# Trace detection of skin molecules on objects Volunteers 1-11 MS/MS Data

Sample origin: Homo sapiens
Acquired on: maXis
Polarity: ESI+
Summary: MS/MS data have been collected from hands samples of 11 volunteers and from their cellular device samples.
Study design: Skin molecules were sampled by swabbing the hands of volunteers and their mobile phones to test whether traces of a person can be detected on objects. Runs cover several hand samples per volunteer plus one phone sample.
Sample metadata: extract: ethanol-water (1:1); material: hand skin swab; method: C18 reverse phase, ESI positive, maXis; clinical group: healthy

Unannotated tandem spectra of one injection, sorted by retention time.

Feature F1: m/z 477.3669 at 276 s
   ProductMz            I
     121.102           17
     161.843           15
     175.133           18
     180.146           16
     211.062           15
     250.178          100
     251.182           22
     279.153           16
     335.173           18
     381.258           15
     460.349           15
     470.695           24
     474.214           16
     475.254           34

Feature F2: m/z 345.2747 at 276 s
   ProductMz            I
     120.067            2
     127.944            2
     146.083            4
     159.102            2
     188.068            2
     226.216          100
     227.219           25
     228.221            2
     270.243            2
     291.105            2
     324.120            2
     332.198            2
     343.232            2
     345.276           83

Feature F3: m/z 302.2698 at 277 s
   ProductMz            I
      98.110           40
     107.077           38
     109.097           45
     110.103           41
     127.075           34
     215.111           35
     217.082           46
     226.214           92
     236.240           44
     254.930           46
     266.248          100
     267.123           40
     267.251           58
     284.258           40

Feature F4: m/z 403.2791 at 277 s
   ProductMz            I
     191.097           18
     207.067           13
     226.218          100
     227.217           23
     228.228           13
     270.241           93
     271.249           26
     284.224           27
     285.233           13
     315.145           13
     353.032           15
     384.231           13
     401.227           19
     403.279           23

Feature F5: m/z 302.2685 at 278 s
   ProductMz            I
     110.076           29
     123.115           22
     125.109           22
     135.050           26
     163.164           21
     199.083           21
     235.221           21
     236.229           34
     238.266           26
     263.104           25
     266.248          100
     267.249           40
     275.104           22
     302.271           21

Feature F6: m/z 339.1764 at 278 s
   ProductMz            I
      99.043           15
     175.144           12
     181.161           11
     197.048           13
     209.101           11
     217.229           12
     240.232           22
     248.063           13
     277.090           12
     282.282           14
     321.148           12
     337.152           17
     337.186           11
     339.178          100

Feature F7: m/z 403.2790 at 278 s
   ProductMz            I
     139.043           21
     214.272           21
     217.141           20
     226.216           70
     227.221           36
     262.231           24
     270.242          100
     316.202           23
     357.290           22
     365.221           20
     373.141           20
     383.187           22
     385.268           20
     403.276           36

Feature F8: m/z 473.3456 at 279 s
   ProductMz            I
     109.066           16
     204.150           19
     209.147           18
     213.028           17
     217.091           18
     250.179           30
     267.094           21
     299.072           21
     375.151           19
     429.486           17
     447.287           20
     471.271           29
     471.744           18
     473.348          100

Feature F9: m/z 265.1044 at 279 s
   ProductMz            I
     123.073            7
     155.051            8
     177.017            8
     182.879            9
     228.060            7
     246.122            7
     246.147            8
     247.131            8
     248.123           12
     248.236           10
     249.155            8
     250.151            9
     260.716           10
     265.105          100

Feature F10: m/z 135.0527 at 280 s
   ProductMz            I
      75.030           31
     108.042           39
     135.051          100

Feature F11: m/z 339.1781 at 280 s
   ProductMz            I
     123.117           15
     124.086           14
     176.954           14
     207.102           14
     212.967           13
     219.144           12
     226.118           17
     240.231           18
     282.112           18
     291.112           18
     300.115           19
     337.139           15
     337.256           12
     339.178          100

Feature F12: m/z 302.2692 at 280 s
   ProductMz            I
      95.081           42
     113.059          100
     139.111           36
     161.087           48
     170.059           41
     201.084           42
     226.214           35
     236.243           69
     240.131           37
     246.222           37
     267.249           63
     282.697           42
     284.828           42
     302.268           74

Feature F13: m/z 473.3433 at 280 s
   ProductMz            I
     125.094           22
     191.075           23
     229.115           22
     230.086           24
     232.121           26
     285.294           33
     322.090           23
     334.788           27
     365.289           25
     375.714           26
     442.651           25
     455.188           26
     471.256           23
     473.343          100

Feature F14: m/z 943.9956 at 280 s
   ProductMz            I
     221.130           48
     226.208           29
     240.234           40
     241.237           40
     307.276           32
     365.276           68
     369.135           33
     445.268           38
     485.748           36
     641.234           30
     770.934           34
     904.560           33
     931.144           46
     943.992          100

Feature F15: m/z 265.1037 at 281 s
   ProductMz            I
      98.985           35
     106.956           31
     114.142           29
     121.063           40
     175.143           46
     178.138           33
     203.057           18
     241.099           21
     241.149           45
     241.260           23
     243.129           48
     262.953           16
     265.106          100

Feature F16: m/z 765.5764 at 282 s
   ProductMz            I
     109.103            2
     205.137            2
     240.233          100
     241.237           22
     262.222            2
     307.270            4
     343.296           24
     344.300            8
     365.276           17
     423.278            2
     424.291            3
     440.156            3
     597.511            3
     765.577           14

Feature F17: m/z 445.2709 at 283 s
   ProductMz            I
      97.071            8
     160.991            8
     175.057            9
     183.199           11
     203.119            8
     206.046           27
     207.051           12
     231.112            7
     240.233           69
     241.236           18
     304.854            8
     307.272           17
     411.029            7
     445.269          100

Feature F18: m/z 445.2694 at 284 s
   ProductMz            I
      95.083            6
     160.987            8
     206.046           33
     206.070            6
     207.053            7
     208.059            6
     240.232           74
     241.235           17
     307.274           18
     308.272            6
     339.103            6
     431.880            6
     442.254            6
     445.269          100

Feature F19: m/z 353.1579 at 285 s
   ProductMz            I
     145.099           10
     167.112           10
     191.119           11
     200.137            6
     225.189            8
     242.112            8
     246.125            8
     296.200           11
     313.196            6
     331.057            7
     332.161            8
     335.650            6
     351.177           10
     353.158          100

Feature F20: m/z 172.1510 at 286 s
   ProductMz            I
      85.076            7
     100.077            6
     113.067            7
     114.090           11
     128.105           12
     132.007            6
     142.123           15
     144.127            8
     145.841            6
     148.960            7
     150.018            7
     154.126            9
     156.134           10
     172.152          100

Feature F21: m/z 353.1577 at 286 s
   ProductMz            I
      88.039            9
     121.100            7
     135.045            6
     148.049            7
     218.212            7
     222.048            7
     240.232            6
     242.169            8
     249.142            8
     258.061            9
     267.123            7
     304.139            7
     351.211            9
     353.159          100

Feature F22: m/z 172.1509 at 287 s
   ProductMz            I
     108.086           10
     113.019           11
     114.095           13
     126.090           12
     132.060           16
     135.108           12
     135.138           12
     136.122           12
     151.058           15
     154.126           12
     157.138           10
     166.157           11
     170.155           11
     172.151          100

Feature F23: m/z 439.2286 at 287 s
   ProductMz            I
     156.013           22
     171.132           24
     241.090           24
     307.238           22
     347.226           25
     381.685           27
     382.163           27
     385.159           23
     393.080           21
     394.248           22
     423.252           22
     436.286           23
     437.235           36
     439.231          100

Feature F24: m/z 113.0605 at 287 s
   ProductMz            I
      77.088           28
      86.063           44
     113.059          100

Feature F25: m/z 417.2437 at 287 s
   ProductMz            I
     155.098           32
     171.114           35
     175.075           30
     193.118           37
     210.069           36
     224.083           33
     234.149           32
     240.140           30
     245.135           30
     311.168           34
     375.359           30
     377.187           31
     399.237          100
     399.272           39

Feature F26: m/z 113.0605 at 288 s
   ProductMz            I
      86.058          100
      87.062           39
      99.088           34
     100.041           43
     102.990           47

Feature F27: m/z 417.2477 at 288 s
   ProductMz            I
     167.882           60
     177.123           54
     227.121           59
     229.151           53
     229.275           52
     240.232           61
     245.143           55
     287.192           63
     290.833           57
     317.144           53
     363.232           61
     378.065           57
     401.260           64
     415.264          100

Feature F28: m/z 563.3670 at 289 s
   ProductMz            I
     124.084           17
     133.083           18
     137.059           16
     163.085           15
     321.112           15
     393.183           15
     395.485           20
     423.174           15
     445.266           15
     551.293           15
     555.757           20
     561.332           32
     561.408           14
     563.375          100

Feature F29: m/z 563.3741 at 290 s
   ProductMz            I
     133.090           16
     191.105           17
     199.117           23
     222.789           24
     227.142           17
     228.162           19
     240.972           21
     341.123           16
     347.971           18
     357.173           21
     383.198           17
     539.209           19
     561.345           33
     563.372          100

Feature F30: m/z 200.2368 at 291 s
   ProductMz            I
      87.930           12
     101.953           18
     106.991           11
     112.959           15
     158.946           12
     160.986           14
     173.130           13
     175.987           11
     176.061           16
     178.965           11
     179.037           10
     183.175           12
     191.119           14
     200.238          100

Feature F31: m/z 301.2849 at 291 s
   ProductMz            I
     125.094           17
     125.109           21
     213.100           18
     240.231          100
     241.230           27
     251.098           17
     260.931           17
     267.055           22
     268.184           19
     271.153           19
     294.129           17
     299.151           22
     299.186           46
     301.284           47

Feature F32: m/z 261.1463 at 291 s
   ProductMz            I
     104.111           14
     154.996           27
     164.062           47
     171.046           39
     174.147           25
     180.942           40
     198.965           14
     221.154           11
     226.082           29
     239.013           30
     258.041           36
     261.149          100

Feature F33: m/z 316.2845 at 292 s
   ProductMz            I
      95.085            9
      97.104            7
     197.192           15
     198.199            7
     198.963            8
     239.136            7
     250.253           19
     263.229            9
     278.246            9
     280.263          100
     281.266           13
     298.273           24
     299.276           10
     316.284           42

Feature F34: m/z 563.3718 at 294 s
   ProductMz            I
     111.055           21
     146.095           22
     185.134           21
     227.127           33
     250.198           26
     265.002           24
     316.273           21
     359.240           29
     517.048           25
     523.062           26
     555.505           23
     556.250           23
     561.338           82
     563.365          100

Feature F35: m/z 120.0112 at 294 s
   ProductMz            I
     120.012          100

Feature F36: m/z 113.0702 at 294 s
   ProductMz            I
      86.059          100
      87.067           12
     101.008           15
     113.072           12

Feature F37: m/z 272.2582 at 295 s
   ProductMz            I
     101.954           15
     104.073           27
     105.057           15
     153.044           13
     158.959           12
     191.188           12
     209.188           12
     211.205           25
     212.210           16
     236.269           16
     243.130           14
     250.120           22
     251.159           15
     272.258          100

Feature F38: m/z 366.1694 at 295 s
   ProductMz            I
     135.055            6
     152.961            8
     181.154            6
     183.102            6
     187.031            7
     203.114            7
     323.215            7
     347.199            6
     351.252            7
     354.690            6
     356.160            6
     357.678            6
     362.194            7
     366.170          100

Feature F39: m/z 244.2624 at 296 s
   ProductMz            I
     100.073           13
     113.072            6
     125.056           13
     180.039           13
     187.080           11
     199.985           11
     207.134           13
     223.839           16
     226.145           15
     226.190           10
     226.251           13
     244.263          100

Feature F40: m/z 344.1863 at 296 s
   ProductMz            I
      84.900            6
     162.020           78
     176.058            5
     180.030            6
     183.137            6
     227.211            5
     240.231           47
     241.239            8
     254.257            5
     266.139            6
     286.236            5
     291.190            5
     320.251            5
     344.186          100

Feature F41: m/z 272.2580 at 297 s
   ProductMz            I
      97.097           20
     104.072           24
     111.042           27
     160.961           18
     209.199           19
     211.209           33
     212.210           18
     224.236           24
     225.236           17
     234.094           27
     234.216           24
     254.248           31
     267.699           17
     272.259          100

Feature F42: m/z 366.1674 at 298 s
   ProductMz            I
     110.069            5
     129.069            6
     142.035            6
     152.970            8
     170.152            6
     181.231            5
     266.269            5
     277.133            5
     319.261            5
     332.669            6
     355.761            8
     364.146            5
     364.233            5
     366.168          100

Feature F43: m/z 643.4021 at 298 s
   ProductMz            I
     140.038           91
     141.037           21
     162.021           14
     177.110           15
     232.123           15
     245.140           14
     267.803           14
     322.205          100
     323.210           37
     324.200           21
     343.171           14
     347.191           14
     369.165           16
     491.546           14

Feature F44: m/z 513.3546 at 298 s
   ProductMz            I
      89.064           14
     140.039           11
     145.111           13
     264.202           12
     281.217           12
     287.165           13
     344.172           13
     368.188           13
     434.123           12
     493.352           13
     494.359           13
     511.289           21
     511.752           14
     513.357          100

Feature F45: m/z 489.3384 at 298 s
   ProductMz            I
     110.061           23
     152.108           27
     173.013           29
     189.090           22
     241.145           28
     267.117           25
     285.187           26
     345.228           23
     441.309           34
     445.186           24
     455.879           31
     471.243           26
     487.299           34
     489.340          100

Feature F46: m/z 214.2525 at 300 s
   ProductMz            I
      84.957           17
      85.100            8
     125.983           34
     147.194           15
     167.112           24
     195.989           17
     214.253          100

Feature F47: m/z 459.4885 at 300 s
   ProductMz            I
      95.048            2
     156.100            3
     212.236            3
     230.248          100
     231.146            2
     231.251           13
     268.135            2
     290.196            2
     360.148            2
     376.121            2
     378.160            3
     419.189            2
     442.220            2
     459.487           23

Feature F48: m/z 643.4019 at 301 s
   ProductMz            I
     125.099            9
     140.038           79
     164.018            9
     232.136           11
     249.145           10
     257.074            9
     322.204          100
     323.208           29
     324.201           10
     345.184            9
     418.091           11
     523.690           10
     640.285           10
     641.316           11

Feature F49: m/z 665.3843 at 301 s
   ProductMz            I
     133.088           19
     162.020           58
     199.125           17
     309.196           18
     320.297           18
     344.189          100
     345.250           22
     352.143           18
     366.168           23
     368.162           24
     526.210           20
     549.073           19
     662.211           31
     663.343           19

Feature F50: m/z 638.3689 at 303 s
   ProductMz            I
     125.060           35
     140.053           35
     162.861           42
     168.109           45
     189.112           39
     250.159           41
     321.212           36
     327.160           37
     344.187          100
     345.192           60
     360.149           39
     435.209           40
     451.251           37
     630.344           61

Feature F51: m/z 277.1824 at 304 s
   ProductMz            I
      85.100          100
     149.020           71
     168.920           90
     186.917           82
     203.182           96
     205.941           84
     237.150           84
     240.192           65
     251.237           65
     275.147           71

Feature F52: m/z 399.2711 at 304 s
   ProductMz            I
      99.130           14
     228.135           14
     250.006           15
     310.113           15
     318.267           14
     324.117           14
     348.169           15
     360.154           15
     378.166           33
     387.168           13
     394.201           13
     397.199           21
     397.254           18
     399.271          100

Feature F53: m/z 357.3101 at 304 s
   ProductMz            I
     107.048           32
     126.074           39
     168.956           32
     191.042           44
     209.156           39
     237.080           32
     254.246          100
     255.249           50
     271.061           39
     284.183           35
     312.827           35
     317.200           34
     355.243           56
     355.368           53

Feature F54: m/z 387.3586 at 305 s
   ProductMz            I
      88.890           10
     109.101           17
     119.051           11
     119.868           10
     195.127           12
     240.232            9
     268.263           84
     269.267           49
     270.269           12
     281.167           11
     320.193           11
     385.218           12
     385.292           13
     387.360          100

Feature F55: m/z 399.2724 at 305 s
   ProductMz            I
      75.094           15
     105.061           13
     107.087           19
     133.085           15
     245.121           14
     285.128           15
     285.150           14
     293.114           13
     361.150           20
     361.872           15
     379.158           14
     383.276           13
     397.184           21
     399.272          100

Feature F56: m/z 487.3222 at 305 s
   ProductMz            I
      84.957            8
     177.052            6
     190.120            7
     233.067            7
     264.122            6
     351.874            7
     385.210            7
     437.041            7
     457.188            8
     471.934            8
     481.265            7
     485.298            7
     485.761            8
     487.323          100

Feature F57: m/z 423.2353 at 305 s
   ProductMz            I
     195.107           23
     228.965           25
     237.089           21
     239.151           22
     277.087           20
     277.802           20
     310.219           25
     336.219           22
     375.201           21
     379.675           21
     407.155           23
     420.788           25
     421.249           22
     423.236          100

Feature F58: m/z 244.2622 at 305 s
   ProductMz            I
      99.078           40
     157.156           13
     160.989           24
     165.164           38
     225.165           46
     226.249           45
     228.120           41
     244.261          100

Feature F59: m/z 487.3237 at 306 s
   ProductMz            I
     135.061            7
     170.108            8
     205.140            6
     218.158            8
     249.145            7
     263.108            7
     267.052            7
     307.195            7
     322.253            6
     327.232            6
     403.088            7
     444.318            7
     485.249           15
     487.321          100

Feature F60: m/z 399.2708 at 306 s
   ProductMz            I
      83.088           19
     109.107           16
     137.082           19
     140.034           31
     203.145           19
     230.034           19
     230.245           19
     250.078           18
     325.141           17
     342.123           18
     342.219           23
     379.121           17
     392.233           18
     399.271          100
